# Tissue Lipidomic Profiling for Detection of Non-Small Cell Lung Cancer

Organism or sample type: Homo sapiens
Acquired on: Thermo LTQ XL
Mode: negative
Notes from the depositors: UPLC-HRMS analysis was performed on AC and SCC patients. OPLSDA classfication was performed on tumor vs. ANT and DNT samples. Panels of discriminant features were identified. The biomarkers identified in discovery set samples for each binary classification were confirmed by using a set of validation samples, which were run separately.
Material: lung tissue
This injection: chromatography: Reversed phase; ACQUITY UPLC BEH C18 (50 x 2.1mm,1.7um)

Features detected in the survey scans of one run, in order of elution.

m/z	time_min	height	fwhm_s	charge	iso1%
315.0240	0.54	4.5e5	11	-	-
298.9311	0.54	4.5e5	8	-	-
286.9776	0.54	4.2e5	11	-	-
247.0439	0.54	4.2e5	9	-	-
214.9694	0.54	3.9e5	8	-	-
400.9086	0.54	3.9e5	10	-	-
481.2237	0.54	3.8e5	7	-	-
257.9335	0.54	3.6e5	13	-	-
333.9144	0.54	3.6e5	8	-	-
330.8350	0.54	3.6e5	11	-	-
276.0845	0.54	3.5e5	7	-	-
227.9437	0.54	3.3e5	13	-	-
101.0228	0.54	3.3e5	14	-	-
236.0918	0.54	3.0e5	12	-	-
277.0730	0.54	2.9e5	13	-	-
264.0273	0.54	2.9e5	11	-	-
113.0228	0.54	2.8e5	19	-	-
188.0915	0.54	2.8e5	11	-	-
120.9262	0.54	2.7e5	8	-	-
252.0727	0.54	2.6e5	9	-	-
260.0568	0.54	2.5e5	9	-	-
216.0301	0.54	2.5e5	11	-	-
317.8896	0.54	2.5e5	9	-	-
401.9013	0.54	2.4e5	13	-	-
285.9416	0.54	2.4e5	9	-	-
248.0532	0.56	5.4e5	15	-	-
309.9473	0.56	4.2e5	13	-	-
256.9021	0.56	3.8e5	10	-	-
328.8377	0.56	3.7e5	11	-	-
199.9359	0.56	3.7e5	9	-	-
347.0588	0.56	3.5e5	8	-	-
391.8727	0.56	3.5e5	9	-	-
449.1026	0.56	3.5e5	10	-	-
130.0494	0.56	3.4e5	18	-	-
183.0035	0.56	3.4e5	9	-	-
450.8803	0.56	3.1e5	6	-	-
390.8801	0.56	2.9e5	6	-	-
434.9061	0.56	2.6e5	7	-	-
293.0416	0.56	2.5e5	11	-	-
368.9159	0.56	2.3e5	6	-	-
172.9899	0.56	2.1e5	13	-	-
392.9216	0.56	2.1e5	11	-	-
262.8474	0.56	2.0e5	13	-	-
266.0875	0.56	1.6e5	13	-	-
366.9185	0.58	5.5e5	7	-	-
118.9292	0.58	4.9e5	13	-	-
308.9602	0.58	4.7e5	8	-	-
231.0621	0.58	4.1e5	16	-	-
117.0541	0.58	3.9e5	15	-	-
136.0268	0.58	3.8e5	9	-	-
132.0109	0.58	3.7e5	20	-	-
292.0580	0.58	3.6e5	14	-	-
184.0004	0.58	3.3e5	14	-	-
296.0148	0.58	3.1e5	8	-	-
382.8927	0.58	3.1e5	8	-	-
327.9693	0.58	2.8e5	5	-	-
239.0915	0.58	2.7e5	10	-	-
406.8538	0.58	2.6e5	8	-	-
194.1023	0.58	2.6e5	7	-	-
329.1137	0.58	2.5e5	12	-	-
247.0363	0.58	2.4e5	6	-	-
259.9311	0.58	2.3e5	8	-	-
446.1208	0.58	2.1e5	9	-	-
230.9433	0.58	1.7e5	10	-	-
543.0425	0.60	3.3e5	11	-	-
199.0325	0.60	3.2e5	11	-	-
221.9985	0.60	3.1e5	12	-	-
319.9759	0.60	2.5e5	13	-	-
348.8953	0.60	2.3e5	10	-	-
765.3542	0.60	2.1e5	14	-	-
269.9990	0.60	1.9e5	9	-	-
146.9846	0.60	1.7e5	12	-	-
437.1980	0.60	1.5e5	7	-	-
163.1114	0.63	5.2e5	11	-	-
343.0768	0.63	4.7e5	8	-	-
110.9836	0.63	3.6e5	27	-	-
237.9727	0.63	2.7e5	11	-	-
528.1764	0.63	2.2e5	6	-	-
267.9624	0.63	2.0e5	9	-	-
335.0604	0.63	1.8e5	8	-	-
229.0223	0.63	1.4e5	7	-	-
266.0751	0.65	4.7e5	16	-	-
395.2428	0.65	3.4e5	10	-	-
475.0549	0.65	2.4e5	5	-	-
368.9758	0.65	2.2e5	14	-	-
449.1727	0.65	2.0e5	4	-	-
187.1327	0.65	1.9e5	9	-	-
207.9986	0.65	1.7e5	45	-	-
489.1341	0.65	1.6e5	13	-	-
223.0964	0.65	1.2e5	5	-	-
199.0917	0.68	4.4e5	10	-	-
243.9672	0.68	4.1e5	5	-	-
155.0640	0.68	4.0e5	27	-	-
222.0486	0.68	3.8e5	16	-	-
193.0858	0.68	3.5e5	14	-	-
348.2306	0.68	2.1e5	7	-	-
446.9713	0.68	2.0e5	8	-	-
239.1280	0.68	1.9e5	10	-	-
335.2222	0.68	1.8e5	12	-	-
293.8589	0.68	1.7e5	10	-	-
333.1347	0.68	1.5e5	5	-	-
431.2194	0.68	1.2e5	7	-	-
285.1176	0.68	1.2e5	5	-	-
218.0342	0.68	1.1e5	11	-	-
145.0968	0.70	3.5e5	19	-	-
346.0552	0.70	2.5e5	15	-	-
505.2562	0.70	2.3e5	9	-	-
269.0446	0.70	2.1e5	8	-	-
323.2222	0.70	1.9e5	8	-	-
213.1485	0.70	1.6e5	9	-	-
221.0113	0.70	1.5e5	16	-	-
194.0810	0.70	1.3e5	8	-	-
526.2485	0.70	1.3e5	8	-	-
285.2064	0.70	1.1e5	12	-	-
195.1378	0.70	9.6e4	8	-	-
596.2615	0.72	4.3e5	13	-	-
612.9559	0.72	4.2e5	7	-	-
222.1126	0.72	4.1e5	11	-	-
643.2877	0.72	3.6e5	9	1	49
475.3052	0.72	3.5e5	8	-	-
293.1752	0.72	2.8e5	8	-	-
215.1642	0.72	2.4e5	7	-	-
703.2493	0.72	1.9e5	8	-	-
297.1522	0.72	1.6e5	12	-	-
225.1850	0.72	1.5e5	7	-	-
518.2456	0.72	1.4e5	18	-	-
726.9501	0.72	1.2e5	7	-	-
162.0547	0.72	1.0e5	9	-	-
321.2059	0.72	7.1e4	9	-	-
233.1537	0.74	5.6e5	11	1	17
687.2749	0.74	3.0e5	7	-	-
239.1643	0.74	2.1e5	9	-	-
459.2565	0.74	1.3e5	15	-	-
156.9977	0.74	1.2e5	21	-	-
258.0555	0.74	1.0e5	12	-	-
226.9650	0.74	1.0e5	15	-	-
566.2494	0.74	8.1e4	6	-	-
228.0632	0.77	5.1e5	36	-	-
544.2663	0.77	4.2e5	15	1	29
259.0217	0.77	3.8e5	35	-	-
311.2221	0.77	3.1e5	13	-	-
397.2256	0.77	2.7e5	10	-	-
498.2614	0.77	2.5e5	9	-	-
378.2855	0.77	2.4e5	10	-	-
176.0427	0.77	2.2e5	16	-	-
247.1695	0.77	1.5e5	9	-	-
203.0036	0.77	1.1e5	20	-	-
386.1171	0.77	8.3e4	13	-	-
242.1502	0.77	7.2e4	14	-	-
140.0103	0.79	4.9e5	20	-	-
353.1996	0.79	4.5e5	9	-	-
520.2667	0.79	4.2e5	9	1	36
271.2272	0.79	3.3e5	10	-	-
446.2725	0.79	2.3e5	8	-	-
562.3137	0.79	2.0e5	7	-	-
662.9512	0.79	1.9e5	9	-	-
509.3347	0.79	1.9e5	11	-	-
343.2270	0.79	1.9e5	8	-	-
570.2804	0.79	1.0e5	14	-	-
592.2649	0.79	8.8e4	11	-	-
416.3011	0.79	8.2e4	7	-	-
612.3298	0.81	4.2e5	10	1	49
241.1800	0.81	3.5e5	10	-	-
249.1487	0.81	3.0e5	8	-	-
460.3274	0.81	2.1e5	6	-	-
645.3039	0.81	1.9e5	12	-	-
368.2564	0.81	1.8e5	14	-	-
710.4316	0.81	1.6e5	9	-	-
632.3563	0.81	1.4e5	8	-	-
474.2611	0.81	1.4e5	12	-	-
506.3320	0.81	1.1e5	13	-	-
468.3318	0.81	1.0e5	12	-	-
552.2721	0.83	3.4e5	8	1	26
584.2383	0.83	1.7e5	9	-	-
656.3172	0.83	1.2e5	8	-	-
578.3004	0.83	1.2e5	6	-	-
424.2462	0.83	1.2e5	11	-	-
429.1532	0.83	1.0e5	8	-	-
582.3391	0.83	9.9e4	20	-	-
632.4145	0.83	9.8e4	9	-	-
630.3864	0.83	9.8e4	8	-	-
345.2428	0.83	9.2e4	18	-	-
442.3170	0.83	8.7e4	12	-	-
358.0578	0.83	6.3e4	8	-	-
486.2944	0.85	5.1e5	8	1	26
568.2650	0.85	4.7e5	8	1	35
621.2994	0.85	4.7e5	14	1	27
267.1958	0.85	4.3e5	9	-	-
297.2427	0.85	3.0e5	12	1	22
533.2876	0.85	2.8e5	11	1	48
580.9499	0.85	2.7e5	10	-	-
626.9555	0.85	2.5e5	7	-	-
321.2426	0.85	2.2e5	12	1	22
632.3172	0.85	1.9e5	7	-	-
574.3196	0.85	1.9e5	11	1	27
253.2164	0.85	1.9e5	13	-	-
486.3430	0.85	1.8e5	10	-	-
554.3013	0.85	1.8e5	7	-	-
636.2518	0.85	1.6e5	7	-	-
546.2828	0.85	1.5e5	12	-	-
504.3083	0.85	1.3e5	8	-	-
130.9820	0.85	1.3e5	15	-	-
303.2322	0.85	1.3e5	8	-	-
408.2779	0.85	9.6e4	9	-	-
728.9444	0.85	6.7e4	8	-	-
171.0186	0.85	6.4e4	43	-	-
556.3241	0.85	5.8e4	6	-	-
557.2872	0.87	5.6e5	11	1	32
450.2616	0.87	5.1e5	11	1	26
608.3554	0.87	2.2e5	9	-	-
279.2322	0.87	1.7e5	13	-	-
647.3186	0.87	1.6e5	11	-	-
112.9822	0.87	1.4e5	12	-	-
317.2115	0.87	1.3e5	15	-	-
439.1159	0.87	1.1e5	6	-	-
268.0543	0.87	1.1e5	19	-	-
515.1337	0.87	1.0e5	6	-	-
556.2972	0.87	9.0e4	8	-	-
352.2619	0.87	8.8e4	8	-	-
236.1043	0.87	7.4e4	32	-	-
349.2046	0.87	6.8e4	6	-	-
365.1647	0.87	6.3e4	9	-	-
133.9980	0.91	5.4e5	19	-	-
401.1412	0.91	3.3e5	11	-	-
477.2452	0.91	2.8e5	14	1	27
403.1382	0.91	2.8e5	9	-	-
778.9414	0.91	2.7e5	8	-	-
243.1957	0.91	1.6e5	14	-	-
283.1694	0.91	1.4e5	8	-	-
495.2719	0.91	1.3e5	11	-	-
614.3447	0.91	1.3e5	11	-	-
665.2915	0.91	1.2e5	8	-	-
284.2224	0.91	1.2e5	12	-	-
372.3010	0.91	1.1e5	6	-	-
560.2381	0.91	1.1e5	9	-	-
347.2583	0.91	9.0e4	11	-	-
801.4024	0.91	8.6e4	8	-	-
123.9004	0.91	8.4e4	15	-	-
225.0982	0.91	8.2e4	22	-	-
639.2756	0.91	7.9e4	6	-	-
461.2668	0.91	5.8e4	9	-	-
337.2048	0.93	5.3e5	8	1	20
785.4080	0.93	5.2e5	7	1	49
362.2363	0.93	4.2e5	9	1	28
395.2428	0.93	2.3e5	7	-	-
559.3029	0.93	2.0e5	10	-	-
504.2718	0.93	1.9e5	8	-	-
526.3131	0.93	1.8e5	11	-	-
567.2321	0.93	1.4e5	6	-	-
496.3034	0.93	1.2e5	11	-	-
630.9469	0.93	1.2e5	6	-	-
676.9513	0.93	1.2e5	6	-	-
437.1179	0.93	1.0e5	9	-	-
139.0054	0.93	7.9e4	12	-	-
133.0320	0.93	7.7e4	21	-	-
132.8662	0.95	5.5e5	34	-	-
577.2747	0.95	4.5e5	6	1	18
388.2517	0.95	4.1e5	8	1	25
381.2307	0.95	3.7e5	8	-	-
134.8634	0.95	3.2e5	56	-	-
551.2592	0.95	3.1e5	8	-	-
590.3428	0.95	2.8e5	15	1	41
707.3926	0.95	2.1e5	8	-	-
293.2114	0.95	2.0e5	11	-	-
498.3535	0.95	1.9e5	9	1	33
136.8615	0.95	1.7e5	16	-	-
170.8318	0.95	1.4e5	9	-	-
278.0670	0.95	1.3e5	8	-	-
287.2220	0.95	1.2e5	8	-	-
552.3295	0.95	1.1e5	5	-	-
168.8348	0.95	1.1e5	8	-	-
684.4541	0.95	9.6e4	13	-	-
623.3193	0.95	8.1e4	12	-	-
141.0189	0.95	7.4e4	14	-	-
296.1356	0.95	6.9e4	18	-	-
367.2634	0.95	6.6e4	9	-	-
174.0870	0.95	5.7e4	12	-	-
120.8185	0.95	4.9e4	8	-	-
283.1093	0.97	4.8e5	8	-	-
444.3319	0.97	4.1e5	9	1	27
269.2114	0.97	3.1e5	11	-	-
694.3339	0.97	2.9e5	12	1	38
144.1014	0.97	1.8e5	9	-	-
616.3211	0.97	1.8e5	15	-	-
593.2483	0.97	1.7e5	8	-	-
463.3421	0.97	1.0e5	11	-	-
301.2377	0.97	9.5e4	7	-	-
400.3420	0.97	6.3e4	6	-	-
502.2942	0.99	4.2e5	11	1	28
370.2955	0.99	1.3e5	8	-	-
384.2774	0.99	1.2e5	9	-	-
333.2194	0.99	1.2e5	9	-	-
494.3588	0.99	1.2e5	8	-	-
467.1525	0.99	1.1e5	11	-	-
554.2871	0.99	1.0e5	14	-	-
560.3060	0.99	9.8e4	8	-	-
162.9810	0.99	9.4e4	47	-	-
409.2350	0.99	8.4e4	18	-	-
645.2618	0.99	7.9e4	6	-	-
146.0345	0.99	7.6e4	16	-	-
109.0390	0.99	6.3e4	20	-	-
295.2268	1.01	5.2e5	12	1	20
281.2476	1.01	3.9e5	15	1	19
462.2938	1.01	3.6e5	11	1	30
1004.6191	1.01	3.0e5	9	1	66
470.3477	1.01	2.5e5	8	-	-
664.3233	1.01	1.7e5	8	-	-
348.3009	1.01	1.5e5	9	-	-
392.2618	1.01	1.2e5	7	-	-
394.3064	1.01	1.2e5	6	-	-
597.4222	1.01	9.9e4	6	-	-
391.2244	1.05	5.6e5	12	1	34
460.2823	1.05	4.0e5	9	1	31
423.2507	1.05	3.5e5	9	-	-
624.2908	1.05	3.1e5	9	1	30
978.6037	1.05	3.0e5	7	-	-
535.3027	1.05	2.8e5	8	-	-
616.3603	1.05	1.7e5	9	-	-
447.0630	1.05	1.5e5	7	-	-
641.3768	1.05	1.5e5	8	-	-
425.2571	1.05	1.4e5	9	-	-
627.3618	1.05	1.4e5	6	-	-
592.3004	1.05	1.2e5	7	-	-
365.2690	1.05	1.2e5	11	-	-
586.3067	1.05	1.1e5	9	-	-
649.3935	1.05	6.9e4	7	-	-
147.0014	1.05	6.6e4	14	-	-
157.0138	1.05	5.4e4	28	-	-
148.9977	1.07	5.1e5	33	-	-
488.3093	1.07	2.9e5	7	1	39
532.2972	1.07	2.1e5	8	-	-
653.4049	1.07	2.0e5	6	-	-
635.3418	1.07	1.4e5	12	1	55
135.0831	1.07	1.1e5	10	-	-
215.0197	1.07	9.3e4	21	-	-
123.0184	1.07	5.2e4	8	-	-
321.2097	1.09	4.4e5	12	1	24
520.2647	1.09	3.7e5	12	1	31
556.3020	1.09	3.4e5	8	1	47
1061.6767	1.09	3.0e5	5	1	40
506.3232	1.09	2.3e5	12	1	39
449.2661	1.09	2.2e5	8	-	-
435.2506	1.09	1.6e5	17	-	-
488.3580	1.09	1.4e5	11	-	-
638.3671	1.09	1.3e5	13	-	-
113.0698	1.09	1.2e5	7	-	-
962.5726	1.09	1.1e5	8	-	-
480.2719	1.09	9.5e4	13	-	-
698.9094	1.09	9.3e4	13	-	-
121.0391	1.09	8.8e4	23	-	-
664.3860	1.09	7.6e4	7	-	-
583.3227	1.09	5.8e4	8	-	-
905.5624	1.11	3.4e5	7	1	49
610.3714	1.11	2.7e5	10	1	42
701.4259	1.11	2.3e5	8	1	41
585.3032	1.11	2.3e5	12	-	-
342.2639	1.11	1.9e5	10	-	-
536.2378	1.11	1.4e5	10	-	-
634.3325	1.11	1.1e5	13	-	-
437.2664	1.11	1.0e5	15	-	-
123.0071	1.11	9.2e4	38	-	-
196.9830	1.11	9.2e4	33	-	-
374.3163	1.11	8.6e4	5	-	-
650.3669	1.11	6.3e4	10	-	-
307.1502	1.11	5.1e4	9	-	-
506.2876	1.13	5.2e5	10	1	32
931.5769	1.13	3.5e5	7	1	65
592.3608	1.13	3.4e5	12	1	40
546.2801	1.13	2.2e5	13	-	-
598.3340	1.13	9.6e4	9	-	-
523.3033	1.13	8.3e4	7	-	-
211.0824	1.13	8.2e4	29	-	-
227.0198	1.13	6.1e4	26	-	-
185.0805	1.15	5.2e4	14	-	-
792.9402	1.18	3.0e5	8	-	-
136.9976	1.18	2.5e5	15	-	-
746.9352	1.18	1.9e5	10	-	-
375.2296	1.18	1.7e5	8	-	-
663.3869	1.18	9.1e4	13	-	-
146.0344	1.18	7.3e4	18	-	-
368.2792	1.18	7.0e4	6	-	-
204.9557	1.18	6.6e4	21	-	-
838.5134	1.18	6.6e4	8	-	-
101.0227	1.18	4.4e4	13	-	-
407.2557	1.20	4.0e5	10	1	23
550.3504	1.20	2.7e5	10	1	39
889.5667	1.20	2.1e5	6	-	-
1094.6522	1.20	2.0e5	6	-	-
505.2760	1.20	2.0e5	8	-	-
576.3295	1.20	9.9e4	12	-	-
301.2165	1.20	9.8e4	10	-	-
308.0981	1.20	6.8e4	25	-	-
122.0341	1.20	6.6e4	14	-	-
116.0336	1.20	5.1e4	7	-	-
504.3086	1.23	4.2e5	13	1	36
181.0142	1.23	4.1e5	38	-	-
466.3281	1.23	2.5e5	8	-	-
134.8930	1.23	2.4e5	5	-	-
915.5821	1.23	2.1e5	8	-	-
667.3067	1.23	2.1e5	5	1	32
